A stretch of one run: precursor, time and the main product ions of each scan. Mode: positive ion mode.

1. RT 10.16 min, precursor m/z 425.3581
100.104 (54) 101.071 (54) 128.071 (65) 135.115 (61) 150.147 (48) 154.077 (44)
161.046 (96) 175.031 (50) 196.146 (91) 201.164 (50) 227.068 (66) 230.212 (34)
239.232 (44) 281.164 (53) 314.307 (49) 348.175 (53) 352.211 (48) 357.303 (53)
365.204 (44) 371.164 (50) 379.388 (62) 407.229 (75) 422.979 (53) 423.339 (47)
423.376 (44) 423.442 (63) 425.359 (999)

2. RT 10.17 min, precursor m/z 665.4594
87.040 (116) 241.173 (110) 307.191 (110) 311.292 (182) 325.196 (112) 335.221 (184)
353.228 (253) 464.972 (125) 477.319 (270) 478.332 (137) 495.265 (220) 495.324 (579)
496.269 (142) 496.432 (120) 497.283 (150) 506.359 (182) 510.562 (310) 523.364 (186)
551.334 (296) 552.333 (137) 563.398 (116) 569.454 (116) 646.403 (110) 655.564 (123)
663.377 (209) 663.475 (177) 663.938 (131) 665.458 (999)

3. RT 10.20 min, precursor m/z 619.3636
123.119 (176) 137.130 (170) 148.929 (155) 166.092 (173) 200.860 (152) 212.233 (181)
213.038 (150) 283.201 (160) 337.176 (199) 353.227 (152) 441.329 (163) 529.228 (194)
531.371 (176) 549.320 (150) 553.538 (160) 559.522 (173) 573.357 (160) 579.363 (152)
594.419 (160) 610.673 (168) 615.497 (157) 615.571 (212) 616.449 (210) 616.612 (328)
617.409 (199) 617.454 (412) 617.473 (427) 619.369 (999)

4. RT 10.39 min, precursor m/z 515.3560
78.933 (106) 140.958 (108) 157.070 (119) 157.120 (101) 166.114 (100) 177.160 (146)
204.062 (130) 205.194 (113) 251.048 (829) 256.262 (155) 283.262 (113) 307.108 (999)
307.174 (100) 308.113 (205) 359.701 (128) 363.171 (842) 364.174 (225) 388.123 (103)
420.236 (136) 421.222 (103) 433.242 (116) 468.412 (108) 469.317 (203) 499.467 (100)
512.515 (116) 513.365 (108) 513.412 (379) 515.355 (465)

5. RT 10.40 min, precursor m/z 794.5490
90.977 (100) 107.962 (102) 117.087 (226) 130.160 (415) 131.028 (100) 233.168 (108)
270.834 (110) 279.187 (106) 309.018 (97) 329.204 (115) 332.172 (133) 371.166 (106)
385.203 (99) 442.949 (119) 495.244 (128) 552.332 (139) 559.861 (119) 566.424 (111)
596.670 (99) 607.393 (212) 607.466 (100) 608.397 (163) 663.452 (999) 664.450 (276)
757.014 (100) 760.343 (111) 792.049 (108) 792.553 (102)

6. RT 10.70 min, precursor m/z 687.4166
83.051 (43) 95.080 (50) 146.906 (55) 152.191 (54) 157.120 (52) 171.135 (69)
177.113 (46) 249.151 (49) 259.963 (44) 261.176 (53) 277.003 (44) 289.208 (46)
308.261 (45) 311.126 (54) 341.281 (48) 395.177 (45) 395.205 (44) 415.237 (50)
502.988 (45) 540.549 (55) 551.040 (50) 551.399 (44) 562.264 (47) 669.545 (44)
683.433 (47) 684.447 (71) 685.440 (145) 687.415 (999)

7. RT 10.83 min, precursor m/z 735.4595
97.069 (159) 117.100 (150) 162.055 (192) 162.993 (183) 164.925 (123) 170.093 (192)
177.115 (150) 181.082 (148) 191.110 (150) 197.120 (123) 206.943 (126) 237.107 (161)
312.032 (172) 379.203 (126) 399.282 (156) 403.927 (131) 411.167 (137) 422.838 (134)
436.950 (126) 464.961 (142) 658.006 (126) 681.963 (183) 699.478 (140) 710.533 (181)
719.527 (145) 733.500 (340) 733.624 (129) 735.451 (999)

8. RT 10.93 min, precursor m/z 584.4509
73.007 (474) 100.077 (466) 123.118 (711) 124.110 (457) 132.104 (440) 171.064 (500)
176.063 (779) 210.043 (474) 274.163 (728) 282.275 (466) 283.270 (517) 303.213 (449)
311.298 (999) 312.297 (432) 367.216 (457) 384.342 (432) 410.364 (567) 429.270 (449)
445.148 (423) 445.240 (550) 471.316 (618) 553.350 (660) 581.429 (440) 581.577 (449)
582.301 (660) 582.358 (728) 582.574 (440) 582.857 (466)

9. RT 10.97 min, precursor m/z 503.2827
139.102 (164) 152.955 (115) 154.053 (108) 174.039 (132) 181.050 (108) 196.066 (100)
205.040 (115) 214.009 (108) 227.197 (104) 243.942 (113) 244.930 (111) 254.977 (123)
257.086 (115) 273.077 (151) 284.209 (117) 295.182 (115) 324.124 (123) 332.140 (102)
335.179 (104) 399.233 (134) 456.733 (117) 457.276 (372) 458.278 (111) 500.352 (98)
501.335 (104) 501.377 (149) 501.414 (172) 503.283 (999)

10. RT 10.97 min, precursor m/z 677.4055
88.047 (121) 117.096 (145) 207.103 (143) 248.198 (147) 313.181 (230) 314.184 (121)
338.949 (124) 346.172 (115) 363.156 (119) 454.454 (128) 467.196 (111) 472.335 (150)
496.278 (134) 506.337 (111) 549.320 (119) 549.403 (117) 566.415 (115) 567.335 (191)
577.501 (145) 597.511 (119) 605.375 (301) 606.366 (117) 614.507 (154) 631.399 (128)
661.439 (210) 662.439 (121) 675.597 (147) 677.407 (999)

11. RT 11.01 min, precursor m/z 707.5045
87.046 (98) 115.076 (106) 145.087 (95) 186.126 (112) 196.993 (104) 241.843 (111)
251.106 (93) 273.184 (120) 301.208 (111) 336.147 (98) 351.227 (119) 363.252 (166)
364.239 (114) 371.158 (141) 440.262 (96) 476.283 (95) 498.760 (115) 512.258 (93)
537.375 (223) 538.243 (95) 551.326 (145) 557.938 (117) 640.433 (95) 704.474 (145)
705.384 (106) 705.446 (221) 705.492 (112) 707.506 (999)

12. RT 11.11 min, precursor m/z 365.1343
90.975 (613) 125.061 (568) 147.118 (772) 156.132 (624) 158.967 (556) 162.070 (272)
170.153 (624) 183.189 (874) 187.921 (284) 193.082 (568) 202.104 (783) 205.159 (749)
215.019 (545) 256.257 (556) 261.876 (477) 278.178 (681) 312.320 (999) 313.134 (307)
313.331 (511) 317.140 (579) 318.202 (624) 324.322 (613) 331.306 (329) 339.179 (284)
349.315 (409) 362.337 (431) 363.182 (318)

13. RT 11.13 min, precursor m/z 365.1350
130.158 (816) 183.058 (999) 183.187 (338) 186.889 (422) 197.814 (535) 198.993 (591)
209.096 (830) 226.951 (816) 226.989 (703) 256.267 (633) 256.292 (619) 268.053 (633)
295.150 (676) 300.891 (506) 312.322 (338) 349.324 (436)

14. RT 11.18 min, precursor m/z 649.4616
80.949 (115) 142.029 (118) 144.074 (117) 157.125 (117) 166.806 (118) 185.081 (120)
195.065 (168) 203.132 (117) 211.100 (120) 213.078 (426) 214.084 (124) 226.952 (129)
244.128 (122) 263.178 (134) 279.078 (117) 305.030 (124) 415.284 (115) 425.206 (120)
477.307 (117) 478.333 (118) 508.213 (136) 519.777 (166) 535.324 (129) 537.348 (130)
590.444 (117) 646.914 (134) 647.434 (440) 649.466 (999)

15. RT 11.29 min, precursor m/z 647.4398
132.103 (138) 175.136 (164) 175.953 (112) 226.952 (142) 242.921 (128) 245.123 (138)
267.267 (142) 273.037 (126) 280.145 (133) 302.985 (121) 345.255 (147) 359.845 (140)
382.080 (133) 384.065 (121) 404.111 (140) 455.196 (112) 505.349 (116) 509.195 (116)
509.433 (126) 527.342 (128) 584.982 (142) 605.399 (114) 619.820 (123) 643.519 (114)
644.612 (114) 645.412 (159) 645.488 (183) 647.444 (999)

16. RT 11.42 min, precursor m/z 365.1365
90.979 (999) 125.101 (702) 156.175 (661) 162.055 (702) 183.189 (607) 184.895 (702)
222.108 (729) 224.204 (378) 229.004 (594) 230.161 (688) 250.137 (526) 324.320 (675)
350.904 (702) 362.421 (540) 363.167 (945)

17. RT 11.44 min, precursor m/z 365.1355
90.977 (999) 158.965 (643) 158.987 (596) 162.067 (528) 162.861 (240) 173.792 (451)
175.039 (557) 183.182 (355) 184.895 (432) 198.134 (221) 210.127 (500) 231.027 (317)
252.068 (451) 268.330 (384) 328.967 (346) 349.330 (365) 363.148 (327)

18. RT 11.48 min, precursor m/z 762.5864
87.042 (157) 159.135 (180) 164.925 (139) 175.134 (134) 195.129 (219) 198.949 (160)
215.142 (155) 233.160 (142) 282.135 (152) 318.204 (157) 334.129 (136) 352.892 (144)
417.118 (157) 426.287 (142) 487.106 (162) 533.336 (142) 539.371 (144) 541.344 (147)
584.974 (144) 591.371 (173) 597.192 (149) 604.457 (136) 617.957 (167) 651.479 (250)
695.265 (155) 699.996 (134) 759.521 (139) 762.589 (999)

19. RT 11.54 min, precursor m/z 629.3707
82.946 (110) 137.137 (74) 153.127 (82) 177.078 (92) 220.183 (63) 233.050 (88)
246.113 (90) 250.106 (80) 254.076 (64) 256.952 (71) 269.948 (69) 270.978 (70)
272.154 (63) 286.028 (81) 312.294 (69) 409.028 (63) 471.196 (71) 471.446 (61)
480.132 (75) 496.260 (72) 515.435 (64) 541.274 (74) 545.342 (67) 562.993 (61)
572.662 (61) 626.396 (72) 627.409 (81) 629.374 (999)

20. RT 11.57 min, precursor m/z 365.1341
87.047 (973) 139.893 (640) 150.122 (794) 158.956 (538) 167.142 (589) 172.121 (500)
176.060 (487) 183.182 (743) 184.177 (948) 184.883 (577) 195.056 (500) 199.125 (999)
200.215 (551) 251.815 (730) 267.145 (487) 279.190 (448) 297.099 (384) 324.019 (410)
324.319 (948) 350.347 (628) 363.166 (551) 363.211 (551) 363.325 (730)

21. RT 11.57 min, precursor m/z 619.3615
90.986 (227) 121.008 (151) 142.940 (164) 151.152 (208) 158.018 (208) 158.969 (158)
163.053 (176) 175.038 (195) 176.065 (164) 206.131 (192) 216.925 (173) 221.133 (170)
239.084 (202) 358.156 (195) 375.139 (151) 377.210 (154) 405.220 (186) 410.967 (189)
475.242 (158) 520.528 (189) 529.451 (214) 561.492 (208) 573.396 (233) 582.127 (255)
616.435 (183) 617.393 (375) 617.531 (274) 619.362 (999)

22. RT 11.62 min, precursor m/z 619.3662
90.979 (142) 105.067 (127) 145.936 (142) 175.036 (135) 177.067 (142) 210.003 (115)
210.888 (115) 214.125 (109) 218.916 (160) 226.948 (113) 232.134 (118) 243.938 (129)
245.020 (127) 281.848 (138) 282.816 (120) 295.147 (122) 296.908 (124) 300.795 (144)
357.131 (109) 357.187 (120) 365.197 (113) 379.175 (120) 471.334 (118) 573.349 (351)
573.377 (186) 603.102 (111) 616.590 (169) 619.373 (999)

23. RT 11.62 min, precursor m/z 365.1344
90.976 (759) 101.066 (375) 105.071 (479) 147.116 (375) 149.136 (603) 158.962 (395)
162.048 (999) 183.180 (448) 184.160 (531) 184.903 (448) 208.140 (489) 210.049 (385)
218.114 (406) 236.981 (406) 252.264 (385) 271.168 (541) 282.863 (448) 306.173 (375)
307.106 (593) 319.143 (603) 365.136 (510)

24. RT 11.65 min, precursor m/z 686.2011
87.046 (107) 149.041 (130) 164.005 (122) 225.041 (194) 239.096 (150) 240.092 (188)
267.000 (109) 277.188 (121) 299.052 (146) 341.020 (120) 355.069 (326) 355.731 (106)
356.067 (135) 359.031 (242) 360.026 (286) 361.024 (143) 418.987 (111) 429.086 (999)
430.089 (361) 431.089 (154) 445.128 (106) 489.065 (115) 683.434 (276) 684.196 (346)
684.434 (243) 684.486 (157) 684.569 (121) 686.201 (169)

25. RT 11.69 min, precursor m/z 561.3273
77.967 (126) 128.903 (139) 137.098 (114) 172.038 (139) 176.067 (158) 177.054 (198)
184.890 (148) 190.967 (141) 252.982 (163) 282.276 (247) 304.201 (141) 306.922 (146)
310.308 (126) 340.169 (139) 357.132 (119) 359.318 (136) 377.270 (180) 393.291 (136)
399.298 (116) 403.348 (129) 457.289 (139) 461.273 (126) 521.388 (111) 557.550 (153)
558.510 (136) 559.382 (999) 559.514 (406) 561.323 (524)

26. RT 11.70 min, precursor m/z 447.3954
120.000 (141) 137.135 (128) 173.955 (124) 175.008 (109) 175.031 (104) 202.956 (111)
215.124 (109) 219.090 (115) 228.130 (98) 243.942 (190) 253.301 (119) 259.220 (113)
265.062 (130) 280.981 (100) 297.752 (98) 313.046 (107) 316.854 (96) 345.193 (115)
357.210 (121) 373.146 (100) 379.253 (117) 391.373 (128) 398.135 (92) 420.168 (153)
431.415 (111) 445.243 (999) 445.311 (173) 445.370 (96)

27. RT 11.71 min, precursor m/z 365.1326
139.083 (540) 183.195 (823) 184.181 (580) 185.885 (756) 207.841 (486) 231.888 (594)
237.939 (621) 238.958 (999) 244.941 (419) 246.100 (729) 335.171 (675) 363.162 (661)
363.196 (661)

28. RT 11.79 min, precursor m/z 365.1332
86.097 (608) 90.984 (659) 102.101 (453) 107.090 (556) 110.050 (319) 130.158 (711)
158.093 (453) 162.997 (598) 167.106 (608) 183.185 (876) 184.170 (999) 200.198 (700)
208.111 (330) 219.127 (330) 223.148 (546) 226.950 (484) 252.070 (608) 265.222 (340)
284.281 (412) 305.206 (556) 311.974 (463) 324.323 (536) 328.832 (556)

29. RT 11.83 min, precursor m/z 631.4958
109.095 (110) 130.156 (101) 147.092 (119) 176.061 (101) 217.006 (115) 226.955 (126)
260.168 (108) 287.139 (110) 303.175 (133) 320.242 (110) 324.210 (106) 413.306 (110)
414.187 (106) 418.256 (406) 474.315 (705) 474.372 (197) 475.319 (406) 476.322 (180)
496.322 (135) 517.216 (103) 530.378 (999) 531.381 (280) 532.375 (153) 561.344 (106)
586.439 (536) 587.447 (390) 588.448 (124) 629.424 (224)

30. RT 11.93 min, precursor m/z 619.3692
81.071 (123) 130.163 (149) 132.986 (119) 146.023 (119) 149.124 (113) 177.068 (151)
194.123 (135) 200.864 (127) 225.081 (121) 242.956 (113) 272.257 (123) 312.035 (121)
353.748 (127) 375.346 (129) 379.235 (117) 387.256 (115) 467.209 (137) 471.867 (115)
481.193 (164) 491.288 (133) 550.230 (133) 559.553 (129) 573.358 (272) 574.368 (117)
595.901 (115) 616.946 (135) 617.468 (157) 619.371 (999)

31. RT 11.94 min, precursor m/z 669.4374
87.047 (136) 117.094 (111) 128.155 (142) 145.088 (154) 150.863 (129) 158.960 (111)
216.923 (125) 270.001 (140) 282.283 (123) 362.926 (115) 382.957 (109) 396.994 (134)
431.318 (125) 463.013 (101) 465.208 (113) 467.013 (115) 481.167 (103) 488.973 (142)
512.567 (103) 534.476 (134) 586.437 (121) 586.500 (101) 601.022 (99) 667.239 (97)
667.561 (129) 667.641 (111) 667.722 (109) 669.438 (999)

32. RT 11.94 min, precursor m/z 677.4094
140.115 (104) 158.965 (102) 162.054 (126) 164.030 (111) 172.041 (109) 186.119 (95)
186.893 (104) 226.952 (173) 243.933 (102) 262.905 (102) 276.002 (98) 291.228 (115)
305.205 (115) 306.857 (129) 318.233 (118) 349.205 (108) 383.926 (98) 401.280 (117)
412.289 (104) 429.322 (98) 541.151 (98) 551.354 (98) 567.604 (104) 587.506 (100)
649.367 (106) 675.519 (98) 675.573 (108) 677.407 (999)

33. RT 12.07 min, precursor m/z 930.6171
117.089 (130) 138.823 (132) 159.163 (144) 186.123 (166) 200.119 (312) 203.129 (235)
229.143 (195) 233.182 (144) 234.174 (156) 242.289 (197) 244.162 (132) 258.160 (154)
287.177 (144) 287.681 (142) 302.753 (130) 316.203 (166) 316.712 (154) 331.260 (156)
341.196 (135) 345.229 (185) 475.300 (132) 597.404 (142) 807.713 (135) 826.859 (135)
924.110 (137) 926.710 (135) 928.687 (202) 930.626 (999)

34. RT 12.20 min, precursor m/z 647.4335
80.947 (135) 84.876 (177) 117.090 (220) 118.091 (152) 138.142 (137) 158.974 (158)
162.047 (156) 176.069 (133) 186.120 (304) 200.122 (152) 210.060 (152) 215.135 (152)
216.922 (410) 229.991 (131) 298.024 (141) 310.148 (137) 312.037 (182) 315.948 (141)
318.994 (131) 327.108 (129) 347.096 (156) 378.819 (135) 467.303 (144) 486.451 (146)
551.393 (131) 645.486 (420) 645.565 (156) 647.429 (999)

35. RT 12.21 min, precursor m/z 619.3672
90.980 (144) 117.096 (115) 119.012 (142) 158.819 (144) 175.097 (103) 176.064 (113)
194.896 (127) 205.043 (115) 260.171 (105) 278.902 (109) 291.237 (109) 295.151 (98)
296.905 (131) 317.109 (109) 383.014 (125) 467.317 (103) 560.558 (140) 575.396 (172)
578.969 (107) 594.939 (117) 616.401 (129) 616.445 (123) 617.368 (111) 617.381 (109)
617.426 (170) 617.468 (115) 617.596 (135) 619.365 (999)

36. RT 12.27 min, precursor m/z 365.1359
86.987 (633) 90.975 (718) 133.101 (605) 137.105 (619) 158.965 (577) 162.995 (830)
172.114 (788) 183.184 (859) 184.034 (718) 215.057 (535) 215.089 (703) 223.012 (999)
227.956 (957) 277.000 (549) 291.192 (549) 305.152 (605) 308.034 (563) 318.242 (985)
324.326 (900) 331.228 (549) 365.133 (506)

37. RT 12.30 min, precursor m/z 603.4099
109.101 (500) 109.871 (446) 111.045 (377) 121.100 (400) 128.952 (484) 129.059 (438)
130.154 (407) 140.980 (446) 158.967 (999) 164.106 (384) 165.085 (407) 184.887 (377)
198.964 (430) 200.981 (407) 223.042 (407) 224.874 (453) 237.873 (423) 261.067 (377)
268.044 (500) 329.111 (384) 371.172 (400) 398.972 (484) 467.208 (384) 512.948 (392)
515.373 (430) 600.279 (430) 600.489 (415) 601.462 (830)

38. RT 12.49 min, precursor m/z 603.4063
87.099 (111) 107.962 (135) 162.049 (118) 163.000 (133) 175.031 (135) 197.108 (128)
210.057 (118) 221.131 (159) 226.954 (142) 240.088 (137) 243.940 (109) 291.833 (121)
291.864 (123) 297.001 (116) 306.218 (130) 331.046 (159) 398.987 (111) 467.209 (128)
467.269 (130) 470.195 (135) 470.975 (135) 478.238 (123) 561.776 (121) 600.356 (118)
600.492 (109) 601.469 (173) 601.843 (111) 603.404 (999)

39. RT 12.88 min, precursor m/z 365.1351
86.095 (863) 180.096 (908) 183.187 (651) 200.207 (757) 255.120 (605) 294.222 (560)
297.110 (545) 324.324 (424) 351.369 (394) 351.782 (999)

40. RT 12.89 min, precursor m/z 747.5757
87.044 (101) 102.126 (79) 157.106 (121) 198.084 (69) 425.196 (87) 463.184 (91)
485.344 (104) 523.320 (69) 537.382 (71) 538.195 (80) 538.402 (79) 545.367 (72)
581.368 (93) 635.450 (153) 637.464 (96) 641.508 (74) 665.114 (68) 678.029 (99)
679.470 (88) 686.430 (98) 707.490 (82) 744.505 (110) 744.852 (90) 745.167 (75)
745.555 (150) 745.634 (74) 745.840 (75) 747.571 (999)

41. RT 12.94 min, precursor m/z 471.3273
98.920 (124) 117.089 (111) 130.140 (105) 162.997 (86) 172.886 (154) 176.068 (84)
187.109 (75) 188.032 (66) 202.141 (71) 208.943 (71) 283.250 (112) 313.169 (71)
322.086 (64) 333.161 (84) 349.184 (84) 371.246 (96) 385.168 (109) 395.136 (56)
411.068 (69) 411.169 (67) 427.283 (58) 443.249 (66) 468.441 (58) 468.529 (60)
469.251 (92) 469.381 (208) 469.460 (67) 471.327 (999)

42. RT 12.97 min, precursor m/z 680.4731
169.062 (129) 200.955 (136) 270.983 (125) 272.967 (125) 283.270 (144) 290.960 (117)
344.722 (127) 438.282 (121) 439.206 (153) 439.311 (131) 440.203 (176) 460.195 (134)
478.106 (125) 495.263 (857) 496.263 (369) 551.328 (711) 552.322 (348) 553.326 (187)
607.388 (740) 608.393 (719) 609.392 (295) 610.410 (153) 632.392 (212) 663.448 (999)
664.456 (293) 677.406 (435) 678.420 (308) 678.505 (151)

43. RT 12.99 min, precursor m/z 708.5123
162.993 (49) 242.287 (47) 383.208 (45) 393.153 (51) 417.248 (46) 464.806 (54)
494.071 (72) 495.266 (345) 496.268 (112) 507.147 (55) 537.398 (47) 551.329 (646)
551.927 (75) 552.332 (241) 553.327 (102) 588.464 (46) 607.389 (999) 608.395 (299)
643.381 (57) 663.454 (507) 663.565 (67) 664.459 (196) 668.028 (49) 684.680 (46)
699.985 (49) 706.152 (57) 706.445 (67) 708.503 (70)

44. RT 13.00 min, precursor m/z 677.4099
209.114 (42) 216.917 (57) 303.907 (48) 321.050 (46) 340.943 (51) 341.296 (43)
348.165 (48) 363.187 (43) 401.378 (60) 439.201 (206) 474.984 (42) 486.987 (52)
495.267 (628) 496.267 (127) 500.846 (42) 509.025 (49) 537.394 (48) 551.329 (616)
552.331 (200) 606.364 (45) 607.391 (999) 608.402 (94) 636.532 (48) 663.304 (42)
663.453 (490) 663.561 (55) 664.455 (98) 677.408 (175)

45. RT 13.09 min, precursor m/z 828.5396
65.895 (75) 107.061 (95) 110.077 (65) 123.090 (72) 124.087 (214) 148.086 (75)
162.036 (100) 162.087 (79) 163.098 (103) 165.107 (105) 166.096 (999) 167.096 (205)
168.122 (82) 169.158 (69) 226.947 (66) 488.889 (63) 551.318 (224) 607.376 (96)
608.377 (90) 659.113 (92) 663.446 (90) 685.442 (174) 686.422 (88) 686.459 (126)
688.429 (77) 701.496 (66) 702.407 (90) 823.429 (77)

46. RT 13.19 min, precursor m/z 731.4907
158.965 (60) 200.949 (45) 226.951 (133) 243.944 (41) 685.438 (54) 686.321 (47)
686.439 (999) 687.441 (758) 687.527 (44) 688.441 (184) 689.442 (102) 727.455 (46)

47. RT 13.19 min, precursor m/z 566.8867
78.921 (102) 90.977 (109) 154.811 (101) 158.964 (574) 158.993 (102) 160.044 (99)
162.052 (89) 200.136 (76) 205.008 (96) 218.945 (109) 226.950 (999) 227.958 (91)
244.970 (77) 264.944 (81) 280.987 (89) 285.080 (77) 285.255 (76) 294.945 (96)
310.316 (86) 311.294 (79) 327.330 (77) 362.989 (118) 390.189 (77) 483.242 (91)
505.316 (96) 508.243 (82) 564.372 (84) 565.339 (86)

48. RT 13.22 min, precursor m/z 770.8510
62.996 (81) 102.114 (64) 108.085 (67) 109.073 (128) 110.072 (339) 111.064 (75)
111.089 (211) 113.105 (70) 145.095 (76) 158.966 (217) 226.950 (999) 227.953 (63)
228.950 (74) 272.171 (67) 292.935 (63) 298.020 (104) 312.042 (67) 357.180 (64)
359.856 (69) 362.923 (431) 363.930 (130) 430.913 (269) 456.278 (66) 508.128 (75)
558.857 (78) 593.001 (67) 644.889 (67) 708.441 (66)

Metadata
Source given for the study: Homo sapiens
Acquired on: maXis
Study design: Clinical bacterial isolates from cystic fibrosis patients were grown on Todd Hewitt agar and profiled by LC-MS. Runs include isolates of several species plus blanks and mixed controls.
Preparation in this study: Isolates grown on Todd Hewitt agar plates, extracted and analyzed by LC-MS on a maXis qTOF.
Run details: medium: Todd Hewitt agar; material: clinical isolate from cystic fibrosis patient
Study: CF Strains Todd Hewitt Agar
Keywords: Cystic fibrosis, bacterial isolates
